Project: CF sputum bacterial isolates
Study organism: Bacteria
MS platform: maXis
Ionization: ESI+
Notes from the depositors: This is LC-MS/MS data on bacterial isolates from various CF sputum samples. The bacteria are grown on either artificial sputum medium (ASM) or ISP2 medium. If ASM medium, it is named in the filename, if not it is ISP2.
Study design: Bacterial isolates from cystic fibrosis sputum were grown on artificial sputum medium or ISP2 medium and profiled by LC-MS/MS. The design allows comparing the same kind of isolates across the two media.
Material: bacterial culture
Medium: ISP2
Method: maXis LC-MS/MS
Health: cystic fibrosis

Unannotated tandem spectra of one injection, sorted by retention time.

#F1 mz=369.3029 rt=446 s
50.902 269
91.047 290
93.061 326
106.972 264
107.078 393
109.094 254
111.035 331
111.075 342
121.092 305
129.084 233
131.079 295
135.110 725
137.127 326
139.144 321
148.102 285
151.145 295
153.120 259
159.068 269
161.127 243
163.143 999
164.145 228
168.034 228
171.134 285
181.149 456
185.075 259
193.044 316
199.164 233
203.118 243
223.096 243
237.143 228
244.059 228
324.329 280
324.336 347
325.192 290
334.118 233
359.245 300

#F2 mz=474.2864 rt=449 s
105.062 129
119.080 142
121.057 150
122.053 145
147.112 142
174.120 230
175.102 132
176.110 124
176.114 175
185.867 147
191.103 258
197.061 165
202.116 999
203.115 173
220.132 237
227.056 145
227.101 126
234.196 129
238.139 594
239.148 145
242.107 150
251.044 168
280.148 183
284.304 126
302.133 408
303.135 222
331.208 346
338.338 367
339.341 157
342.365 126
362.154 382
374.722 126
414.260 470
415.260 165
457.370 157
474.281 917

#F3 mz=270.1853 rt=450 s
52.002 164
64.923 126
82.066 234
83.026 158
83.890 130
107.079 177
121.039 123
124.916 177
130.056 101
146.056 250
147.084 161
149.938 155
154.057 82
158.917 149
159.062 974
166.991 183
167.063 158
168.073 95
169.080 117
170.057 158
171.096 221
172.070 544
174.081 136
175.055 348
177.039 256
183.067 152
184.069 999
185.079 468
186.049 152
186.083 139
188.067 130
200.070 136
202.082 139
212.909 196
214.077 136
236.938 136

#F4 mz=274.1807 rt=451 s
47.007 88
107.077 57
128.044 68
128.872 60
137.925 68
146.053 70
147.061 135
154.079 97
156.124 83
159.062 255
160.070 65
172.069 234
174.050 60
174.941 91
175.057 940
176.061 91
183.062 75
186.051 93
186.087 122
188.063 275
189.072 97
192.886 68
193.905 88
200.059 58
200.104 68
205.065 94
206.012 91
214.074 60
235.132 63
254.107 58
255.119 68
256.255 84
272.160 94
272.196 682
272.227 80
274.177 999

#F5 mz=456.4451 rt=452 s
111.110 93
131.989 82
133.091 76
144.057 90
153.046 68
156.176 71
174.142 69
175.130 78
181.046 81
183.183 72
197.073 94
200.194 999
201.200 90
218.205 205
219.209 123
225.063 124
227.194 140
228.191 98
228.224 114
256.258 217
274.276 71
276.224 73
283.260 735
284.262 404
285.264 71
298.321 72
308.184 85
325.917 73
345.173 109
349.243 114
357.227 71
374.087 73
397.279 81
402.274 73
454.269 73
456.439 408

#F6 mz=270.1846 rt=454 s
116.102 125
118.003 122
129.064 222
130.056 125
133.002 150
146.056 116
147.058 135
148.027 144
151.105 125
158.059 144
159.061 720
160.069 179
168.079 128
170.054 229
172.072 285
173.080 250
175.053 182
176.999 141
184.069 999
185.078 852
186.047 247
186.080 182
188.068 204
191.084 160
209.091 125
210.042 160
214.080 153
214.115 135
222.116 172
224.209 169
230.747 175
255.161 128
258.189 110
261.274 169
265.128 138
268.166 166

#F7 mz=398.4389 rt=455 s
77.050 65
97.057 51
101.049 60
109.021 61
125.053 104
136.108 62
153.049 264
154.051 67
157.029 86
159.058 49
162.053 70
164.098 60
167.122 90
168.096 65
171.056 125
198.094 66
199.163 59
212.230 64
225.160 60
228.227 55
230.241 188
262.034 66
276.108 60
280.995 60
290.012 61
314.751 64
324.045 50
329.194 65
331.215 72
339.222 53
362.966 53
367.250 72
374.699 69
381.420 59
395.191 60
398.434 999

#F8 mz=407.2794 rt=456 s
102.974 312
115.043 312
120.076 395
120.941 319
120.985 381
121.064 298
124.990 326
132.949 319
133.082 381
139.032 305
149.016 409
168.083 333
176.108 354
184.068 666
187.138 326
191.100 340
196.033 319
197.065 361
227.000 305
229.136 347
233.080 375
241.143 291
264.263 999
265.269 319
279.218 347
295.161 284
305.080 326
308.160 319
329.190 430
333.249 340
338.247 361
352.131 368
360.237 402
362.128 291
405.253 340
405.349 291

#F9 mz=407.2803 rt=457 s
66.883 176
95.078 198
102.981 440
120.987 194
121.103 216
123.110 238
125.105 185
129.050 269
134.094 211
134.154 216
135.003 207
150.087 269
157.042 379
173.051 277
184.071 999
194.110 233
195.070 216
210.962 224
211.083 176
222.110 172
264.262 629
275.140 185
293.130 233
306.980 172
308.194 198
334.165 207
339.206 264
357.139 207
357.226 207
358.148 211
359.248 185
372.253 220
377.102 185
389.209 176
391.194 185
394.249 220

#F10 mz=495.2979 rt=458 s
90.990 452
97.965 404
134.994 369
139.072 417
169.015 322
178.110 335
179.110 363
183.060 999
185.076 643
190.048 493
205.119 424
207.156 322
225.067 602
230.109 383
235.131 397
236.139 459
246.105 404
248.126 342
249.117 328
253.118 369
254.135 404
255.211 335
255.234 328
257.132 328
280.992 431
282.080 404
323.143 342
327.193 335
370.237 397
376.190 493
383.170 588
400.090 465
435.270 897
457.280 390
478.308 335
493.271 684

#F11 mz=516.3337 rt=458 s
154.131 417
182.048 433
202.116 373
203.127 380
211.083 343
211.112 619
213.080 365
214.974 395
215.082 358
220.172 410
237.106 388
246.165 477
248.123 679
251.087 716
256.258 365
256.998 373
260.155 343
266.132 753
267.146 388
284.280 440
288.141 425
303.161 373
307.165 403
331.211 455
335.213 410
350.249 403
368.199 403
379.245 380
389.268 380
397.267 343
398.337 373
403.068 447
404.201 999
405.112 343
437.319 343
472.906 358

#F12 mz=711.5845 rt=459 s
104.938 58
147.094 68
217.103 60
267.165 63
268.106 67
271.144 75
287.958 73
310.171 63
332.247 67
333.139 74
333.241 67
334.161 94
353.093 60
353.263 999
353.711 68
354.263 138
356.278 74
373.251 63
381.207 67
381.295 829
382.296 290
382.333 64
383.253 75
399.208 86
418.287 66
418.780 61
421.255 110
426.815 70
428.213 61
430.284 157
445.318 69
476.264 66
542.321 60
575.673 62
677.462 66
709.406 61
